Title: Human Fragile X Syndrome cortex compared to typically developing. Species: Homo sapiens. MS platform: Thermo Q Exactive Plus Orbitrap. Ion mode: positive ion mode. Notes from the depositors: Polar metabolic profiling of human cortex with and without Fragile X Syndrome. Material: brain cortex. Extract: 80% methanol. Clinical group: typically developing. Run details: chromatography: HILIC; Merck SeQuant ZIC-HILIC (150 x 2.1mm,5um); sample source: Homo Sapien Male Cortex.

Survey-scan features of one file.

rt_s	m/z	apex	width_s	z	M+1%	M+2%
637	261.037	9.2e5	19	1	8	-
647	156.077	2.3e6	16	-	-	-
648	118.086	6.0e6	6	-	-	-
656	263.087	6.6e5	20	1	10	-
661	118.087	5.9e6	63	-	-	-
661	80.050	1.1e6	29	1	6	-
680	189.160	1.7e6	18	1	11	-
685	119.086	7.9e5	219	-	-	-
689	157.080	2.3e6	6	-	-	-
689	185.111	7.4e5	6	-	-	-
694	116.071	4.2e6	23	1	5	-
694	133.097	3.8e6	20	1	6	-
694	115.087	1.3e6	20	-	-	-
696	691.134	6.9e5	6	-	-	-
696	691.072	6.7e5	6	-	-	-
710	144.102	2.1e6	23	1	9	-
710	189.135	1.1e6	20	1	8	-
712	161.128	3.8e6	25	1	8	-
724	118.087	5.5e6	6	-	-	-
724	114.066	2.6e6	243	-	-	-
739	118.087	6.1e6	18	-	-	-
743	147.113	9.9e6	6	-	-	-
746	130.086	1.2e7	6	-	-	-
746	84.081	5.6e6	6	-	-	-
753	232.165	1.2e6	20	1	11	-
756	84.081	1.3e7	9	1	6	-
756	322.077	1.6e6	19	1	13	-
756	246.181	1.4e6	22	1	14	-
756	157.079	1.4e6	19	-	-	-
756	185.111	6.6e5	10	-	-	-
756	215.154	6.6e5	6	-	-	-
758	147.113	4.2e7	22	1	0	-
758	130.086	2.8e7	20	1	6	-
758	148.116	2.8e6	22	1	3	-
758	191.103	1.5e6	20	1	8	-
758	129.102	1.5e6	22	1	7	-
761	84.081	1.3e7	12	-	-	-
761	358.200	9.8e5	22	1	15	-
762	169.095	1.9e6	29	-	-	-
763	118.086	6.2e6	22	-	-	-
